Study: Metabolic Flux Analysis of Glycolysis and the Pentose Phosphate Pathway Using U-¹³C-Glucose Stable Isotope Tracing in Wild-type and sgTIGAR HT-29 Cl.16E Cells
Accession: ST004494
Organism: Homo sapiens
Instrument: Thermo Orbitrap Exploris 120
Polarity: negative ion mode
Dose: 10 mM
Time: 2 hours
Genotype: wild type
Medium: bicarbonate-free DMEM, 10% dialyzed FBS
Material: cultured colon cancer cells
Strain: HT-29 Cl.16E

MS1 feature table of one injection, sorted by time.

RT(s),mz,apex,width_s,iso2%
397,875.1073,2.3e5,4,-
397,89.0154,2.2e5,7,-
397,800.0225,2.0e5,2,-
397,275.0174,1.9e5,2,-
397,175.0159,1.3e6,6,-
397,556.1299,4.3e5,3,23
397,178.0259,2.7e5,8,-
397,133.0054,2.2e5,4,-
397,876.1080,2.2e5,2,-
397,147.0299,1.9e5,5,-
397,101.0244,1.7e5,1,-
397,197.0398,1.6e6,8,-
397,130.9986,4.8e5,8,-
397,252.4627,2.6e5,4,-
397,560.0426,2.5e5,3,-
397,854.1313,2.2e5,3,-
397,132.0294,2.0e5,3,-
397,173.0091,1.4e6,4,-
397,558.0377,1.3e6,3,-
397,554.1233,8.1e5,3,-
397,85.0295,6.3e5,8,-
397,865.1172,5.4e5,2,29
397,865.6186,1.9e5,4,-
397,570.0303,1.8e5,5,-
398,408.0117,1.3e6,5,-
398,135.0210,6.1e5,2,-
398,306.5685,5.8e5,4,-
398,88.0121,5.0e5,8,-
398,353.0043,4.7e5,3,-
398,560.5461,4.2e5,4,-
398,307.5717,3.3e5,3,-
398,864.1157,3.3e5,4,-
398,317.0630,2.8e5,4,-
398,286.0504,2.6e5,6,-
398,197.0568,2.0e5,4,-
398,308.5804,1.7e5,4,-
398,78.9590,1.2e6,2,-
398,649.1014,4.8e5,6,-
398,617.1520,4.7e5,3,-
398,131.0261,3.5e5,8,-
398,288.0659,2.2e5,3,-
398,276.1022,1.8e5,4,-
398,296.0634,1.2e6,3,-
398,201.0710,7.1e5,4,22
398,482.1021,4.8e5,4,-
398,179.0462,3.4e5,4,-
398,152.7874,2.2e5,3,-
398,174.0125,2.2e5,5,-
398,146.0459,2.0e5,2,-
399,115.0222,1.7e6,2,-
399,254.0782,1.4e6,4,16
399,128.0353,1.1e6,5,14
399,115.0037,1.0e6,8,-
399,143.0462,8.3e5,4,-
399,637.1412,4.7e5,5,-
399,177.0226,4.1e5,4,-
399,210.0884,3.3e5,3,-
399,866.6213,3.3e5,2,45
399,326.0429,2.9e5,4,-
399,252.9605,2.8e5,5,-
399,209.1546,2.5e5,1,-
399,74.0248,2.1e5,3,-
399,562.0500,2.1e5,2,-
399,203.0866,1.3e6,4,-
399,316.0596,7.9e5,4,-
399,559.0398,6.0e5,4,-
399,636.1378,5.3e5,6,-
399,297.0667,4.1e5,3,-
399,70.3478,3.2e5,6,-
399,95.0251,2.3e5,5,-
399,191.0140,2.1e5,7,-
399,90.0188,2.2e5,7,-
399,78.9590,9.0e5,2,-
400,114.0189,1.6e6,2,-
400,281.0375,3.3e5,6,-
400,333.0286,5.8e5,3,-
400,168.9894,4.1e5,28,-
400,334.0320,2.2e5,3,-
400,120.0316,2.0e5,149,-
400,203.0496,1.8e5,5,-
400,667.0644,1.5e6,3,39
400,671.0824,2.3e5,4,36
400,671.0668,1.7e5,3,-
401,334.0263,3.3e5,4,-
401,273.0017,1.9e5,4,-
401,655.1087,1.6e6,5,-
401,361.9962,2.8e5,3,-
401,78.9590,8.7e5,3,-
401,657.1166,5.7e5,3,18
401,689.0464,1.9e5,3,-
402,115.0222,1.0e6,2,-
402,677.0904,8.0e5,3,26
402,115.0037,7.9e5,11,-
402,116.9286,3.4e5,2,-
402,89.0244,3.4e5,68,-
402,236.9880,2.6e5,6,-
402,194.0298,9.8e5,1,-
402,447.0339,6.7e5,5,9
402,175.0160,5.3e5,2,-
403,442.0171,1.8e6,4,3
403,526.9252,3.7e5,4,-
403,71.0139,2.0e5,13,-
403,135.0210,5.3e5,9,-
403,463.9990,2.6e5,4,-
403,189.0405,4.0e5,3,-
404,78.9590,6.5e5,7,-
404,134.8947,4.0e5,6,-
406,146.9660,9.5e5,5,-
406,141.0170,1.9e6,9,-
407,452.0825,1.7e6,4,4
407,474.0644,4.1e5,4,-
407,195.9058,2.7e5,18,-
407,272.8832,2.6e5,6,-
407,194.9058,1.6e6,8,-
407,116.9286,7.0e5,6,-
407,192.0231,3.4e5,1,-
408,197.0398,3.8e5,1,-
408,196.0365,9.4e5,1,-
408,113.0155,9.3e5,1,-
408,194.0298,6.7e5,1,-
408,308.9783,1.7e5,6,-
408,175.0158,3.1e5,2,-
408,295.9845,2.9e5,4,-
409,312.9497,6.8e5,3,-
409,88.0404,1.8e5,79,-
409,114.0189,5.9e5,4,-
409,141.0170,1.7e6,1,-
409,112.0122,1.5e6,3,-
409,196.0365,1.2e6,2,-
409,115.0222,5.9e5,3,-
409,175.0158,4.5e5,1,-
409,297.0002,3.8e5,3,29
409,85.0295,2.9e5,4,-
409,129.0194,2.7e5,3,-
409,602.0127,2.4e5,5,-
409,408.0117,2.4e5,4,-
409,88.9880,2.2e5,12,-
409,639.1397,2.0e5,4,-
409,590.0640,1.6e6,4,13
409,197.0398,6.4e5,3,-
409,584.0439,6.0e5,4,-
409,173.0092,5.9e5,4,-
409,294.9934,5.8e5,3,-
409,87.0087,4.9e5,4,-
409,650.9930,4.7e5,5,-
409,203.0866,2.0e5,4,-
410,116.0256,3.9e5,4,-
410,626.0007,3.2e5,4,30
410,323.0286,3.1e5,4,-
410,612.0459,2.7e5,4,20
410,236.9880,2.3e5,4,-
410,589.0604,1.9e5,4,-
410,601.0091,1.5e6,4,-
410,629.0111,1.4e6,5,5
410,622.9906,9.6e5,5,7
410,732.9961,2.8e5,5,-
410,118.0412,2.2e5,4,-
410,618.0202,2.0e5,4,-
410,748.9711,1.8e5,5,-
410,615.0100,3.5e5,3,-
410,205.0354,1.8e5,3,-
410,634.0279,1.8e5,5,-
410,134.8947,5.3e5,5,-
410,136.8917,1.7e5,18,-
411,644.9710,3.5e5,5,-
411,194.9058,1.6e6,1,-
412,116.9286,7.1e5,3,-
412,112.0517,5.6e5,4,-
412,146.9660,1.2e6,2,-
413,465.9824,1.7e5,8,-
414,135.0210,2.2e5,2,-
415,78.9590,5.0e5,2,-
415,477.9938,8.5e5,8,9
415,112.0517,5.3e5,2,-
415,398.0274,2.0e5,8,12
415,393.0106,2.0e5,8,-
416,499.9632,2.3e5,8,-
416,521.9577,2.0e5,7,-
416,516.9409,1.9e5,8,-
416,146.9660,1.6e6,4,-
416,282.9577,2.2e5,38,-
416,472.9770,8.4e5,8,-
416,494.9589,2.9e5,8,7
416,499.9757,3.0e5,7,-
416,494.9465,2.1e5,9,12
417,146.9660,1.6e6,1,-
417,143.9915,5.0e5,6,-
419,143.9915,5.6e5,9,-
421,135.0210,1.8e5,3,-
422,112.0517,5.3e5,12,-
422,501.1168,2.2e5,10,-
422,135.0210,2.0e5,5,-
423,154.9474,3.1e5,24,-
423,337.1107,2.2e5,10,-
423,369.1980,5.0e5,5,-
423,156.0779,2.0e5,7,-
423,255.1075,1.3e6,9,-
423,258.0820,9.3e5,7,-
424,131.0826,1.6e6,7,-
424,231.0630,3.6e5,8,-
424,419.1137,2.5e5,11,-
427,143.9915,5.1e5,1,-
430,112.0517,5.0e5,11,-
431,143.9915,6.1e5,4,-
435,143.9915,6.4e5,4,-
435,116.9286,5.8e5,1,-
435,305.0231,3.2e5,94,-
435,119.9470,2.1e5,25,-
436,143.9915,6.6e5,3,-
436,223.0201,2.5e5,106,-
436,116.9286,6.0e5,9,-
437,154.9474,2.2e5,2,-
438,119.9470,2.3e5,11,-
439,143.9915,6.9e5,3,-
439,387.0262,2.3e5,41,-
439,112.0517,4.8e5,6,-
442,116.9725,3.1e5,63,-
444,154.9474,2.3e5,8,-
446,145.0983,1.9e6,2,-
447,112.0517,4.9e5,3,-
449,230.0758,8.1e5,13,-
449,227.1013,7.4e5,14,-
449,203.0569,1.9e5,14,-
450,313.1858,2.3e5,8,-
451,168.9894,3.8e5,43,-
451,112.0517,5.0e5,5,-
451,134.0472,2.0e5,14,-
452,154.9474,2.2e5,8,-
452,143.9915,4.1e5,4,-
453,116.9286,5.3e5,7,-
454,131.0826,8.8e5,15,-
454,168.9894,3.6e5,3,-
454,216.0602,2.6e5,16,-
455,143.9915,4.6e5,3,-
456,213.0857,2.3e5,18,-
456,128.0354,2.0e5,11,-
457,112.0517,4.7e5,4,-
457,89.0244,1.7e5,6,-
458,96.9696,1.9e5,38,-
459,143.9915,5.4e5,5,-
459,168.9894,3.9e5,5,-
459,141.0170,1.9e6,1,-
461,112.0517,4.7e5,3,-
462,143.9915,5.8e5,2,-
464,143.9915,6.1e5,2,-
464,168.9894,4.0e5,3,-
465,112.0517,4.6e5,5,-
465,143.9915,5.9e5,2,-
466,168.9893,3.9e5,1,-
467,116.9286,5.9e5,18,-
468,168.9896,3.4e5,2,-
468,143.9915,6.4e5,4,-
469,168.9894,4.2e5,2,-
471,194.9058,7.3e5,7,-
471,128.0353,1.7e5,6,-
471,143.9915,6.4e5,3,-
471,481.9773,7.3e5,34,-
471,112.0517,4.6e5,2,-
472,251.4697,2.1e5,30,-
472,154.9474,1.8e5,11,-
472,525.9411,2.0e5,34,-
472,112.0517,4.5e5,1,-
474,112.0517,4.6e5,1,-
474,128.0354,1.7e5,8,-
474,168.9894,4.1e5,1,-
474,503.9593,3.2e5,33,-
474,133.0143,1.9e5,16,-
475,143.9915,6.6e5,5,-
475,563.9678,2.1e5,36,-
476,112.0517,4.6e5,4,-
477,402.0109,2.0e5,32,-
477,168.9894,4.0e5,3,-
478,112.0517,4.8e5,6,-
479,143.9915,6.1e5,1,-
479,223.0283,5.3e5,65,-
479,116.9286,5.7e5,35,-
479,168.9894,4.1e5,3,-
481,143.9915,7.0e5,4,-
481,89.0244,1.7e5,64,-
483,168.9894,4.2e5,3,-
485,112.0517,4.5e5,1,-
485,128.0354,1.7e5,27,-
485,143.9915,6.7e5,3,-
485,410.9874,3.2e5,97,-
485,345.0155,1.8e5,91,-
487,143.9915,6.8e5,3,-
488,168.9894,4.2e5,3,-
488,112.0517,4.6e5,9,-
490,143.9915,6.7e5,1,-
492,143.9915,6.8e5,2,-
494,143.9915,6.6e5,2,-
494,168.9894,4.5e5,4,-
495,143.9915,6.5e5,2,-
495,168.9894,4.3e5,3,-
496,119.9470,3.7e5,44,-
497,168.9894,4.6e5,3,-
498,143.9915,6.4e5,3,-
498,116.9725,3.0e5,4,-
498,116.9727,2.7e5,2,-
500,112.0517,4.8e5,2,-
502,168.9894,4.7e5,3,-
503,85.0043,3.1e5,21,-
503,119.9470,4.0e5,7,-
503,134.8947,2.7e5,25,-
503,116.9725,3.1e5,11,-
503,328.9843,2.7e5,86,-
504,112.0517,4.7e5,2,-
505,112.0517,4.6e5,3,-
506,119.9470,4.1e5,4,-
506,168.9894,4.6e5,2,-
507,112.0517,4.1e5,2,-
508,168.9894,4.8e5,3,-
508,119.9470,4.4e5,5,-
508,143.9915,6.1e5,14,-
509,134.0472,1.7e5,49,-
511,168.9894,4.7e5,2,-
512,112.0517,4.5e5,3,-
512,168.9893,4.4e5,2,-
513,73.0295,1.7e5,24,-
514,119.9470,4.5e5,3,-
515,119.9470,4.8e5,6,-
515,112.0517,4.4e5,3,-
516,246.9812,3.4e5,97,-
516,168.9894,5.1e5,5,-
517,141.0170,1.8e6,5,-
518,331.9589,2.0e5,90,-
519,143.9915,4.7e5,8,-
519,112.0517,4.6e5,4,-
519,121.9441,1.7e5,3,-
520,112.0517,4.5e5,1,-
521,168.9894,5.3e5,4,-
521,112.0517,4.3e5,2,-
521,154.9474,1.8e5,9,-
522,141.0170,1.7e6,9,-
522,119.9470,4.8e5,2,-
523,112.0517,4.5e5,2,-
523,201.0255,1.7e5,19,-
524,119.9470,4.6e5,1,-
524,168.9894,5.4e5,5,-
525,112.0517,4.5e5,2,-
525,248.9733,2.3e5,46,-
529,119.9470,5.3e5,6,-
529,194.9058,3.0e5,5,-
529,121.9441,1.8e5,9,-
530,112.0517,4.2e5,2,-
530,119.9470,5.1e5,1,-
533,112.0517,4.6e5,4,-
534,119.9470,5.7e5,4,-
535,121.9441,2.0e5,11,-
535,119.9470,5.3e5,1,-
537,168.9894,6.2e5,13,-
538,154.9474,1.9e5,6,-
539,116.9286,5.6e5,41,-
539,134.8947,3.0e5,32,-
539,194.9058,2.3e5,2,-
539,119.9470,6.1e5,8,-
540,154.9474,1.9e5,4,-
541,116.9725,1.9e5,8,-
542,112.0517,4.6e5,2,-
543,168.9894,6.1e5,5,-
543,101.0608,1.7e5,142,-
543,121.9441,2.2e5,3,-
544,73.0295,2.0e5,33,-
544,121.9440,2.0e5,1,-
545,112.0517,4.3e5,3,-
545,120.0316,1.7e5,4,-
545,194.9058,2.2e5,4,-
547,112.0517,4.2e5,1,-
547,194.9058,2.1e5,3,-
548,112.0517,3.8e5,1,-
549,112.0517,4.5e5,3,-
549,116.9725,1.9e5,4,-
549,154.9474,1.9e5,5,-
550,194.9058,2.1e5,3,-
552,73.0295,2.1e5,9,-
554,141.0170,1.6e6,2,-
554,116.9725,1.8e5,5,-
555,112.0517,4.3e5,7,-
555,194.9058,2.2e5,5,-
555,154.9474,2.0e5,4,-
555,94.9806,1.7e5,46,-
556,121.9441,2.2e5,5,-
556,211.1340,1.7e5,6,-
556,73.0295,2.0e5,2,-
557,119.9470,6.3e5,13,-
557,168.9894,6.9e5,6,-
557,283.2643,6.2e5,59,-
558,134.8947,3.2e5,8,-
558,101.0608,1.8e5,14,-
559,141.0170,1.7e6,8,-
559,116.9286,5.8e5,20,-
559,112.0517,4.1e5,2,-
559,121.9441,2.1e5,3,-
559,73.0295,2.0e5,2,-
559,143.9915,2.5e5,5,-
559,134.0472,1.7e5,7,-
560,119.9470,6.2e5,13,-
560,154.9474,2.0e5,4,-
560,281.2486,2.8e5,58,-
560,73.0295,2.2e5,2,-
